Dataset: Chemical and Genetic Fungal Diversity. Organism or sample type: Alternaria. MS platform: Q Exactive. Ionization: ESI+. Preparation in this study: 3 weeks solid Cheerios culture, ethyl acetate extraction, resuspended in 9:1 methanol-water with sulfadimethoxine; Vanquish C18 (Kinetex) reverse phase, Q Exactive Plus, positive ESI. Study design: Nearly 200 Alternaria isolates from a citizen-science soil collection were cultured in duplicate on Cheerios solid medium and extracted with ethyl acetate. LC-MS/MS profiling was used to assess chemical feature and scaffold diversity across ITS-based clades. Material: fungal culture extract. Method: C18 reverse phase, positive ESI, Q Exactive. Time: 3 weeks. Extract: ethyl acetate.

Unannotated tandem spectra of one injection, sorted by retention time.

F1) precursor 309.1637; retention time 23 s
peak 127.072 205
peak 136.062 660
peak 139.072 999
peak 151.072 670
peak 171.099 163
peak 183.099 208
peak 268.103 105

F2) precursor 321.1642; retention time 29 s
peak 139.072 370
peak 151.072 999
peak 153.088 644
peak 183.099 865
peak 321.168 61

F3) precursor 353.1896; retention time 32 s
peak 139.072 961
peak 151.072 999
peak 153.088 73
peak 163.072 93
peak 171.099 155
peak 183.099 359
peak 195.099 50

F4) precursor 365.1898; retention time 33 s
peak 151.072 999
peak 153.088 194
peak 165.088 136
peak 183.099 424
peak 195.099 165
peak 227.125 95

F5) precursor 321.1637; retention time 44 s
peak 139.072 352
peak 151.072 999
peak 163.111 45
peak 183.099 402
peak 257.046 67
peak 257.080 50
peak 303.158 44

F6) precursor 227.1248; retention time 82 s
peak 151.072 806
peak 165.088 999
peak 167.070 322
peak 195.098 228
peak 197.114 44

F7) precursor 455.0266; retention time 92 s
peak 203.001 218
peak 209.044 77
peak 221.012 919
peak 222.015 41
peak 239.022 870
peak 240.025 69
peak 246.991 71
peak 257.033 175
peak 265.001 352
peak 274.006 162
peak 283.012 999
peak 301.022 251
peak 301.139 41
peak 316.024 74
peak 329.014 74
peak 338.016 136
peak 351.009 350
peak 360.014 248
peak 367.049 73
peak 413.265 456
peak 414.270 140
peak 455.028 95

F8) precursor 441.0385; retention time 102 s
peak 317.038 999
peak 318.042 114
peak 335.049 171
peak 379.038 229
peak 441.039 276

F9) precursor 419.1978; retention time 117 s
peak 161.054 66
peak 205.080 579
peak 237.107 182
peak 249.107 999
peak 250.109 58
peak 419.199 241

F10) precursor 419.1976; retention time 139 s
peak 161.054 88
peak 205.080 451
peak 237.107 105
peak 249.107 999
peak 250.109 56
peak 419.198 108

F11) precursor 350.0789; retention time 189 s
peak 123.117 55
peak 143.094 116
peak 182.060 120
peak 184.075 68
peak 202.107 74
peak 211.964 166
peak 212.070 879
peak 213.075 223
peak 250.015 78
peak 250.154 73
peak 268.026 999
peak 269.030 70
peak 286.036 539
peak 289.118 115
peak 291.042 58
peak 304.047 86
peak 309.052 631
peak 310.056 60
peak 327.063 166
peak 331.107 284
peak 332.110 96
peak 350.078 98

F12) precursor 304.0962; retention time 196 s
peak 113.059 231
peak 219.065 51
peak 240.053 152
peak 258.064 999
peak 259.067 66
peak 260.089 268
peak 276.075 274
peak 281.080 96
peak 287.054 59

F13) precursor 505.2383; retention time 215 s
peak 84.081 125
peak 139.074 87
peak 151.072 234
peak 153.088 47
peak 156.102 44
peak 168.101 263
peak 170.117 47
peak 184.096 749
peak 255.065 74
peak 267.170 999
peak 268.173 78
peak 273.075 451
peak 274.079 44
peak 295.164 974
peak 296.168 89
peak 313.175 107
peak 323.159 151
peak 341.170 82
peak 411.139 43
peak 455.166 50
peak 473.177 45
peak 505.237 61

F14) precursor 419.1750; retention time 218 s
peak 97.065 57
peak 261.146 17
peak 336.040 17
peak 345.016 29
peak 360.039 21
peak 362.104 421
peak 363.111 155
peak 377.041 17
peak 378.050 236
peak 401.192 38
peak 419.171 999

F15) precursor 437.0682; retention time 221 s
peak 120.081 91
peak 287.070 649
peak 288.074 122
peak 299.069 87
peak 315.064 725
peak 316.072 999
peak 317.076 171
peak 401.193 41
peak 419.204 229
peak 437.070 118

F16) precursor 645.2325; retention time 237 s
peak 336.003 166
peak 345.016 70
peak 374.055 44
peak 392.065 999
peak 393.068 105
peak 448.128 934
peak 449.131 125

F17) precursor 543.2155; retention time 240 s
peak 100.078 180
peak 111.046 82
peak 168.065 296
peak 193.047 87
peak 253.068 207
peak 338.120 185
peak 398.141 731
peak 399.144 71
peak 448.083 39
peak 483.194 55
peak 525.106 30
peak 543.212 999

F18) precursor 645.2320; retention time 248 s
peak 336.003 170
peak 345.016 62
peak 374.055 41
peak 392.066 977
peak 393.068 95
peak 448.128 999
peak 449.131 129

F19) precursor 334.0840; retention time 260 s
peak 158.974 87
peak 176.984 41
peak 252.030 66
peak 269.080 179
peak 270.042 639
peak 270.083 45
peak 271.045 45
peak 288.052 695
peak 289.055 48
peak 293.057 999
peak 294.061 83
peak 311.068 221
peak 334.084 224

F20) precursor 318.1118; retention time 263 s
peak 134.096 261
peak 161.096 83
peak 254.069 127
peak 272.080 999
peak 273.084 62
peak 277.086 52
peak 290.091 272
peak 295.096 222

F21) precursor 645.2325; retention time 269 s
peak 336.003 158
peak 345.016 66
peak 374.055 45
peak 392.066 999
peak 393.068 99
peak 448.128 911
peak 449.131 112

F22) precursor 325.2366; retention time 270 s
peak 62.060 666
peak 81.070 999
peak 93.070 660
peak 95.085 859
peak 99.080 480
peak 105.070 445
peak 107.085 603
peak 109.101 444
peak 119.085 511
peak 121.101 697
peak 133.101 645
peak 135.080 390
peak 145.101 484
peak 147.117 440
peak 149.132 670
peak 151.112 406
peak 163.112 423
peak 164.116 466
peak 288.157 537
peak 289.180 413
peak 306.168 823
peak 306.206 727

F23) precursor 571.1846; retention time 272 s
peak 267.031 45
peak 307.013 568
peak 308.016 46
peak 310.064 100
peak 334.073 42
peak 335.008 330
peak 356.070 343
peak 357.073 48
peak 363.075 137
peak 374.080 397
peak 375.085 77
peak 387.147 52
peak 391.070 999
peak 392.076 229
peak 409.081 93
peak 413.127 65
peak 431.138 498
peak 432.095 77
peak 432.144 84
peak 535.166 46
peak 553.176 54
peak 571.185 780

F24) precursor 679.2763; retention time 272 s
peak 179.106 154
peak 237.079 251
peak 255.090 153
peak 283.132 42
peak 319.153 68
peak 343.026 45
peak 359.116 386
peak 360.119 42
peak 377.126 999
peak 378.130 111
peak 395.137 49
peak 400.142 166
peak 539.230 42
peak 679.276 599

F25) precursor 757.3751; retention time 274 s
peak 203.104 58
peak 343.151 205
peak 401.194 43
peak 437.215 999
peak 438.218 159

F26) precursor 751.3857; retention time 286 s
peak 178.083 234
peak 327.167 68
peak 345.177 638
peak 346.181 120
peak 387.188 999
peak 388.191 222

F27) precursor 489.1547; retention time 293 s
peak 336.003 198
peak 345.016 95
peak 350.055 41
peak 374.055 50
peak 392.065 999
peak 393.068 118
peak 448.128 694
peak 449.131 102

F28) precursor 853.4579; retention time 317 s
peak 394.198 191
peak 419.174 231
peak 420.176 66
peak 438.224 999
peak 439.227 161

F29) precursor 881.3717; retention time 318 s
peak 314.187 72
peak 326.055 63
peak 336.003 129
peak 345.016 48
peak 392.065 999
peak 393.068 103
peak 448.128 799
peak 449.130 97
peak 521.225 51
peak 535.187 106
peak 549.207 121
peak 563.219 64
peak 577.234 109
peak 578.242 105
peak 593.193 128
peak 604.220 46
peak 607.209 68
peak 622.231 914
peak 623.235 161
peak 640.241 98
peak 666.258 48
peak 684.267 190

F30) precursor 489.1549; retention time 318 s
peak 336.003 205
peak 345.016 97
peak 374.055 54
peak 392.065 999
peak 393.068 120
peak 448.128 724
peak 449.131 106

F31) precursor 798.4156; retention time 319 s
peak 243.135 44
peak 383.182 186
peak 384.185 105
peak 394.198 182
peak 438.224 999
peak 439.227 164

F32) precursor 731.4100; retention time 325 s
peak 163.036 137
peak 229.156 170
peak 245.151 245
peak 369.203 636
peak 370.206 89
peak 385.198 999
peak 386.201 134
peak 419.175 142

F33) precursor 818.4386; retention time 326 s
peak 163.036 79
peak 245.151 258
peak 385.198 999
peak 386.201 140
peak 456.235 291
peak 457.238 58

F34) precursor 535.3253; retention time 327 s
peak 67.054 329
peak 85.065 772
peak 95.049 327
peak 105.070 166
peak 113.059 898
peak 121.101 167
peak 145.101 214
peak 159.116 203
peak 219.137 173
peak 253.195 403
peak 271.205 405
peak 283.241 708
peak 301.252 198
peak 395.294 192
peak 413.304 477
peak 431.314 228
peak 459.272 403
peak 495.271 329
peak 516.302 260
peak 517.314 999
peak 518.318 194
peak 535.329 641

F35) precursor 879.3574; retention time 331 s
peak 326.056 49
peak 336.003 140
peak 345.017 48
peak 392.066 999
peak 393.068 105
peak 419.175 94
peak 448.128 829
peak 449.131 112
peak 511.188 67
peak 535.188 77
peak 537.209 92
peak 551.222 44
peak 577.236 42
peak 595.209 169
peak 620.223 58
peak 638.227 471
peak 639.231 178
peak 682.252 160

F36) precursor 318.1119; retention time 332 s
peak 254.069 95
peak 272.080 999
peak 273.083 69
peak 277.087 55
peak 290.091 275
peak 295.096 274
peak 318.114 48

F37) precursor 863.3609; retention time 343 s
peak 336.003 141
peak 345.016 57
peak 374.055 44
peak 392.065 999
peak 393.068 107
peak 448.128 906
peak 449.131 112

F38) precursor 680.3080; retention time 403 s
peak 147.116 73
peak 270.042 93
peak 288.052 106
peak 336.075 87
peak 341.091 67
peak 364.071 143
peak 391.054 78
peak 412.156 381
peak 421.141 138
peak 438.144 222
peak 440.188 125
peak 442.203 98
peak 447.116 91
peak 448.125 86
peak 463.150 61
peak 465.131 999
peak 466.134 125
peak 483.205 76
peak 609.260 723
peak 610.263 152
peak 637.291 216
peak 680.307 324

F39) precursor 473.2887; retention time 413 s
peak 69.070 402
peak 81.070 130
peak 83.085 219
peak 93.070 159
peak 95.085 172
peak 105.070 110
peak 107.085 218
peak 109.101 117
peak 111.044 119
peak 119.085 157
peak 121.101 176
peak 123.117 154
peak 133.101 152
peak 137.060 150
peak 145.101 121
peak 147.117 311
peak 149.132 116
peak 161.132 159
peak 251.091 999
peak 437.266 149
peak 455.275 231
peak 473.285 582

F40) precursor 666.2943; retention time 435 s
peak 147.116 70
peak 184.073 72
peak 189.127 65
peak 274.037 69
peak 322.061 103
peak 350.055 80
peak 377.041 72
peak 398.141 102
peak 407.125 134
peak 412.156 255
peak 424.128 262
peak 428.188 78
peak 433.102 76
peak 434.113 94
peak 440.188 84
peak 449.136 59
peak 451.115 999
peak 452.120 115
peak 595.245 757
peak 596.248 155
peak 623.276 195
peak 666.294 270

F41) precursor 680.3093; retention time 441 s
peak 147.117 67
peak 270.042 82
peak 288.052 93
peak 336.076 103
peak 364.071 144
peak 391.052 62
peak 412.156 355
peak 421.140 130
peak 438.143 243
peak 440.189 110
peak 442.203 110
peak 447.117 84
peak 448.127 84
peak 453.183 73
peak 465.131 999
peak 466.134 136
peak 483.205 88
peak 485.222 67
peak 609.260 742
peak 610.263 160
peak 637.292 224
peak 680.309 312

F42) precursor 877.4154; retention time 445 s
peak 232.094 174
peak 336.075 185
peak 364.071 326
peak 392.065 788
peak 392.138 144
peak 412.155 275
peak 421.141 184
peak 438.144 768
peak 440.189 138
peak 448.128 817
peak 449.133 155
peak 465.131 999
peak 466.134 142
peak 483.206 291
peak 605.229 154
peak 607.244 211
peak 609.260 785
peak 610.263 158
peak 637.291 241
peak 662.300 449
peak 680.310 868
peak 681.312 230

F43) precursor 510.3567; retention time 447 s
peak 69.068 54
peak 157.098 163
peak 159.114 178
peak 171.114 52
peak 377.319 999
peak 378.323 173
peak 468.316 112
peak 469.322 65

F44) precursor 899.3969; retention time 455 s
peak 236.089 66
peak 364.071 99
peak 412.156 354
peak 421.141 109
peak 438.143 212
peak 440.188 104
peak 442.203 95
peak 447.116 68
peak 448.126 85
peak 463.149 79
peak 465.131 824
peak 466.133 99
peak 483.205 76
peak 485.220 62
peak 609.260 999
peak 610.262 210
peak 637.291 286
peak 638.293 62
peak 662.299 58
peak 680.309 781
peak 681.312 184
peak 899.390 145

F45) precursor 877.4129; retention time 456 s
peak 336.076 169
peak 364.071 295
peak 392.065 751
peak 392.138 110
peak 406.081 130
peak 412.156 264
peak 421.141 150
peak 438.143 729
peak 448.128 870
peak 449.133 118
peak 465.131 862
peak 466.134 114
peak 483.206 271
peak 605.228 116
peak 607.245 224
peak 609.260 769
peak 610.262 184
peak 637.291 212
peak 662.299 506
peak 663.300 101
peak 680.309 999
peak 681.312 244

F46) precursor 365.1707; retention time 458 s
peak 153.091 41
peak 168.102 192
peak 198.112 999
peak 199.115 69
peak 365.170 306

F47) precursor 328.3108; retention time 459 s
peak 62.060 999
peak 63.063 136
peak 310.280 83
peak 328.311 58

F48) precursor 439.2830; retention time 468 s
peak 57.070 235
peak 69.070 999
peak 71.049 257
peak 81.070 305
peak 83.085 401
peak 85.065 190
peak 93.070 145
peak 95.085 323
peak 97.065 333
peak 107.085 270
peak 109.101 213
peak 121.101 140
peak 123.117 266
peak 135.117 143
peak 161.132 155
peak 165.091 200
peak 173.096 194
peak 243.137 133
peak 340.320 157
peak 393.277 323
peak 421.269 318
peak 439.277 942

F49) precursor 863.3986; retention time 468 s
peak 184.073 505
peak 364.070 210
peak 378.049 613
peak 392.065 436
peak 412.156 261
peak 424.128 579
peak 434.112 999
peak 438.143 457
peak 448.128 481
peak 451.115 688
peak 465.131 507
peak 483.206 294
peak 593.230 178
peak 595.245 607
peak 596.251 170
peak 609.260 360
peak 623.275 176
peak 648.284 457
peak 662.299 260
peak 666.294 876
peak 667.296 301
peak 680.310 477

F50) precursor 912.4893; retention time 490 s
peak 408.125 141
peak 410.140 263
peak 412.156 932
peak 412.281 150
peak 428.151 117
peak 430.167 345
peak 440.187 149
peak 453.184 134
peak 465.131 170
peak 483.207 190
peak 484.213 999
peak 485.219 177
peak 501.217 456
peak 502.224 673
peak 525.240 395
peak 609.298 117
peak 697.312 231
peak 769.383 170
peak 841.441 574
peak 842.445 167
peak 869.474 208
peak 912.492 683

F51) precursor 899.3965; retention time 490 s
peak 236.089 85
peak 336.076 67
peak 364.071 114
peak 412.156 382
peak 421.141 123
peak 438.143 213
peak 440.188 126
peak 442.203 104
peak 447.117 78
peak 448.127 91
peak 463.150 65
peak 465.131 916
peak 466.134 138
peak 483.206 82
peak 485.222 76
peak 609.260 999
peak 610.263 231
peak 637.291 291
peak 638.295 76
peak 680.309 806
peak 681.312 196
peak 899.395 161

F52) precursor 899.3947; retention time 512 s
peak 149.023 69
peak 184.073 199
peak 364.071 80
peak 412.156 340
peak 421.142 86
peak 438.143 156
peak 440.188 104
peak 442.205 64
peak 448.125 66
peak 453.183 68
peak 465.131 728
peak 466.133 94
peak 470.199 62
peak 483.206 70
peak 484.214 81
peak 485.221 82
peak 609.260 999
peak 610.263 191
peak 637.292 230
peak 680.309 781
peak 681.311 178
peak 899.394 519

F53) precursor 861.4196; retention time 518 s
peak 100.112 66
peak 184.073 66
peak 311.044 114
peak 336.006 65
peak 336.075 222
peak 364.071 268
peak 392.065 452
peak 392.138 148
peak 420.086 103
peak 420.136 70
peak 438.144 999
peak 439.147 150
peak 448.128 847
peak 449.132 142
peak 465.131 323
peak 467.211 72
peak 476.159 186
peak 499.201 191
peak 607.245 301
peak 608.249 108
peak 621.258 111
peak 664.315 197

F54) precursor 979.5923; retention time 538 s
peak 203.052 20
peak 259.078 21
peak 306.278 34
peak 347.094 29
peak 365.104 60
peak 421.130 33
peak 537.302 403
peak 538.305 55
peak 699.353 491
peak 700.356 82
peak 817.540 62
peak 979.593 999

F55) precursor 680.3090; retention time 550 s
peak 147.117 81
peak 189.127 73
peak 270.042 112
peak 288.052 96
peak 336.076 104
peak 364.070 146
peak 391.054 71
peak 412.156 382
peak 421.141 148
peak 438.143 225
peak 440.188 127
peak 442.203 111
peak 447.119 126
peak 448.127 96
peak 465.131 999
peak 466.133 133
peak 483.205 97
peak 485.221 82
peak 609.260 880
peak 610.263 169
peak 637.291 250
peak 680.309 397

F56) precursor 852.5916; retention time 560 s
peak 220.094 483
peak 319.223 139
peak 375.250 54
peak 655.489 999
peak 656.492 273
peak 852.591 457

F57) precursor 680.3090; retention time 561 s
peak 147.117 68
peak 270.042 87
peak 288.052 89
peak 336.076 82
peak 364.071 126
peak 391.054 65
peak 412.156 374
peak 421.141 140
peak 438.143 221
peak 440.188 122
peak 442.203 96
peak 447.118 113
peak 448.127 93
peak 463.150 66
peak 465.131 999
peak 466.133 125
peak 483.206 101
peak 485.222 78
peak 609.260 885
peak 610.263 176
peak 637.291 260
peak 680.309 408

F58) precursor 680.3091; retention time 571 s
peak 147.117 75
peak 189.127 66
peak 270.042 86
peak 288.052 90
peak 336.076 90
peak 364.071 126
peak 391.055 81
peak 412.156 386
peak 421.141 140
peak 438.143 222
peak 440.188 117
peak 442.203 96
peak 447.118 115
peak 448.127 91
peak 465.131 999
peak 466.134 132
peak 483.205 95
peak 485.223 88
peak 609.260 937
peak 610.263 196
peak 637.292 279
peak 680.310 428

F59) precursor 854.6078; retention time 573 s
peak 81.070 43
peak 95.085 43
peak 220.094 536
peak 321.239 177
peak 332.185 44
peak 377.266 58
peak 378.190 59
peak 656.491 61
peak 657.505 999
peak 658.508 242
peak 854.606 366

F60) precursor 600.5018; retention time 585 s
peak 67.053 60
peak 81.068 103
peak 95.083 101
peak 109.099 60
peak 306.278 999
peak 307.283 96
peak 320.258 46
peak 324.289 92
peak 600.509 138

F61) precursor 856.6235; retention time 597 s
peak 81.070 46
peak 95.085 63
peak 177.054 41
peak 220.094 489
peak 321.239 141
peak 339.289 49
peak 377.264 49
peak 659.520 999
peak 660.523 280
peak 856.621 357

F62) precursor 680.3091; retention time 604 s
peak 147.117 69
peak 270.041 77
peak 288.052 81
peak 336.076 89
peak 364.071 110
peak 412.156 320
peak 421.141 132
peak 438.143 198
peak 440.188 110
peak 442.203 101
peak 447.119 82
peak 448.128 73
peak 453.182 84
peak 465.131 999
peak 466.134 135
peak 483.205 70
peak 485.221 68
peak 609.260 752
peak 610.263 161
peak 637.291 232
peak 638.293 66
peak 680.309 320

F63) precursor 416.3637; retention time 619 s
peak 150.067 270
peak 151.075 999
peak 152.082 108
peak 164.083 49
peak 177.091 41
peak 191.106 284
peak 200.091 91
peak 398.268 100
peak 416.364 896
